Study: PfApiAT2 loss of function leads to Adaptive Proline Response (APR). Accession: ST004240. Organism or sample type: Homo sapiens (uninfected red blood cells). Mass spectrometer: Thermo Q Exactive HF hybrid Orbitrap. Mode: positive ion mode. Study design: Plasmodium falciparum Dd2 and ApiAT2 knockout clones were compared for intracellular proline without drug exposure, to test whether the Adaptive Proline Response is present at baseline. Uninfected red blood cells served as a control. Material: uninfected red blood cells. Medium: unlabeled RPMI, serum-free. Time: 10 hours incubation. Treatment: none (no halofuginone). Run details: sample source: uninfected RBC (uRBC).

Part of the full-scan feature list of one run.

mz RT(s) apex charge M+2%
313.273 107 3.0e5 - -
111.117 107 2.8e5 - -
441.320 107 2.6e5 - -
517.370 107 2.4e5 - -
272.969 107 1.8e6 - -
200.972 107 1.3e6 - -
109.101 107 9.1e5 - -
81.070 107 8.2e5 - -
95.086 107 4.8e5 - -
384.333 107 4.0e5 - -
165.091 107 3.6e5 - -
365.319 107 3.3e5 - -
223.976 107 3.2e5 - -
441.333 107 3.1e5 - -
255.210 107 2.7e5 - -
231.210 107 2.5e5 - -
121.101 108 1.4e6 - -
294.951 108 3.4e5 - -
619.330 108 3.1e5 - -
151.148 108 2.9e5 - -
383.366 108 2.4e6 1 -
243.210 108 2.2e6 1 -
175.148 108 1.8e6 1 -
147.117 108 1.7e6 1 -
135.117 108 1.6e6 1 -
395.366 108 1.6e6 1 -
257.226 108 1.3e6 1 -
203.179 108 1.0e6 - -
92.336 108 9.0e5 - -
233.226 108 7.7e5 1 -
259.241 108 7.6e5 1 -
205.195 108 6.7e5 - -
313.288 108 6.5e5 1 -
273.257 108 6.3e5 1 -
285.257 108 6.1e5 - -
287.272 108 5.4e5 - -
247.242 108 5.2e5 1 -
245.226 108 4.8e5 - -
119.086 108 4.7e5 - -
271.241 108 4.5e5 - -
181.949 108 4.3e5 - -
215.179 108 4.0e5 - -
387.361 108 4.0e5 1 -
193.195 108 4.0e5 - -
201.163 108 3.9e5 - -
299.272 108 3.9e5 1 -
92.587 108 3.3e5 - -
241.195 108 2.7e5 - -
368.338 108 2.5e5 - -
625.177 109 1.5e6 1 59
219.210 109 1.2e6 1 -
149.132 109 1.2e6 - -
569.315 109 1.1e6 - -
189.164 109 9.9e5 1 -
381.350 109 8.8e5 1 -
217.195 109 7.1e5 - -
123.117 109 6.5e5 - -
163.148 109 5.7e5 - -
617.180 109 5.7e5 - -
179.179 109 5.2e5 - -
359.159 109 4.7e5 - -
165.163 109 4.6e5 - -
133.101 109 4.6e5 - -
105.070 109 4.5e5 - -
370.334 109 4.3e5 - -
107.086 109 3.8e5 - -
229.195 109 5.8e5 1 -
385.345 109 1.3e6 1 -
661.155 109 1.1e6 1 12
398.241 109 1.0e6 1 -
367.335 109 7.3e5 - -
629.173 109 6.2e5 1 -
628.178 109 5.0e5 - -
683.136 109 4.2e5 - -
625.318 109 3.7e5 - -
502.243 109 3.5e5 - -
624.169 109 2.8e5 3 -
641.223 109 2.8e5 1 -
660.147 109 2.7e5 - -
395.314 109 2.6e5 - -
137.132 109 2.5e5 - -
393.285 110 1.9e6 1 -
376.258 110 1.5e6 1 -
383.330 110 1.4e6 - -
457.328 110 1.1e6 1 -
616.175 110 1.0e6 - -
570.318 110 5.3e5 1 -
399.324 110 5.0e5 1 -
381.314 110 4.6e5 1 -
193.049 110 3.2e5 - -
625.228 110 3.1e5 1 -
224.988 110 2.9e5 - -
227.033 110 2.8e5 - -
427.356 110 2.7e5 - -
449.148 110 2.2e6 1 -
417.335 110 2.1e6 1 -
421.316 110 1.4e6 1 -
409.331 110 1.0e6 1 -
418.175 110 9.7e5 - -
438.157 110 8.2e5 1 42
522.238 110 6.7e5 - -
251.037 110 4.6e5 - -
435.346 110 4.3e5 1 -
658.647 110 4.0e5 - -
327.133 110 3.9e5 - -
620.363 110 3.8e5 - -
95.086 110 3.0e5 - -
550.269 110 2.9e5 - -
484.183 110 2.8e5 - -
311.138 110 2.6e5 - -
327.216 110 2.5e5 - -
434.207 110 4.2e5 1 -
676.657 111 4.6e5 1 -
279.112 111 1.5e6 1 -
674.642 111 1.3e6 1 -
656.633 111 9.9e5 1 -
72.068 111 7.3e5 - -
72.067 111 2.7e5 - -
670.610 111 2.3e6 1 -
563.264 111 2.0e6 1 8
672.628 111 1.1e6 1 -
448.186 111 8.1e5 - -
654.617 111 6.7e5 1 -
343.128 111 5.8e5 1 -
614.549 111 5.6e5 1 17
277.128 111 5.1e5 - -
596.540 111 4.1e5 1 -
72.180 111 2.9e5 - -
157.049 111 2.5e5 - -
71.845 111 8.6e5 - -
345.144 111 5.5e5 - -
70.067 111 5.0e5 - -
71.956 111 3.7e5 - -
203.091 111 3.3e5 - -
671.270 111 3.1e5 1 -
71.843 111 2.9e5 - -
655.239 111 2.7e5 1 -
329.149 112 1.4e6 1 -
597.270 112 2.5e6 1 10
655.275 112 7.4e5 1 -
155.046 112 7.2e5 - -
634.612 112 6.6e5 1 -
219.174 112 3.5e5 - -
419.180 112 3.1e5 - -
620.596 112 2.8e6 1 13
668.594 112 2.6e6 1 -
644.597 112 1.9e6 1 -
211.109 112 1.7e6 - -
616.601 112 5.2e5 1 -
405.165 112 4.2e5 1 -
666.578 112 4.0e5 1 -
632.596 112 2.6e5 1 -
602.587 113 2.1e6 1 13
626.586 113 1.4e6 1 -
98.984 113 8.7e5 - -
581.239 113 4.1e5 - -
657.254 113 8.6e5 1 -
480.213 113 4.2e5 - -
470.168 113 2.7e5 - -
210.112 113 1.1e6 1 14
625.264 113 9.5e5 1 -
618.581 113 7.3e5 1 -
600.571 113 6.3e5 1 -
178.086 114 2.1e6 1 -
508.207 114 2.0e6 1 -
401.341 114 1.9e6 1 -
313.237 114 1.8e6 1 -
432.191 114 1.8e6 1 -
663.241 114 1.5e6 1 17
454.173 114 6.4e5 1 -
642.579 114 4.5e5 1 -
634.234 114 4.2e5 1 -
592.566 114 3.9e5 1 -
574.555 114 3.7e5 1 -
269.211 114 2.8e5 - -
281.128 114 2.5e5 - -
455.224 114 2.3e5 - -
301.118 114 4.9e5 - -
373.138 114 3.4e5 - -
71.250 114 2.6e5 - -
510.224 114 9.1e5 1 -
546.524 114 6.6e5 1 -
548.540 114 5.0e5 1 -
297.123 114 4.2e5 - -
564.534 114 7.0e5 1 -
391.149 114 2.9e5 - -
566.550 115 5.6e5 1 -
303.289 115 2.4e5 - -
586.516 115 2.3e5 - -
560.500 115 1.5e6 1 -
633.231 115 1.2e6 - -
484.163 115 9.2e5 - -
254.102 115 3.0e5 - -
146.060 116 5.5e5 - -
289.273 116 4.9e5 1 -
389.170 116 4.6e5 1 -
536.503 116 4.6e5 1 -
274.165 116 2.3e5 - -
375.154 116 1.1e6 1 -
299.138 116 1.1e6 1 -
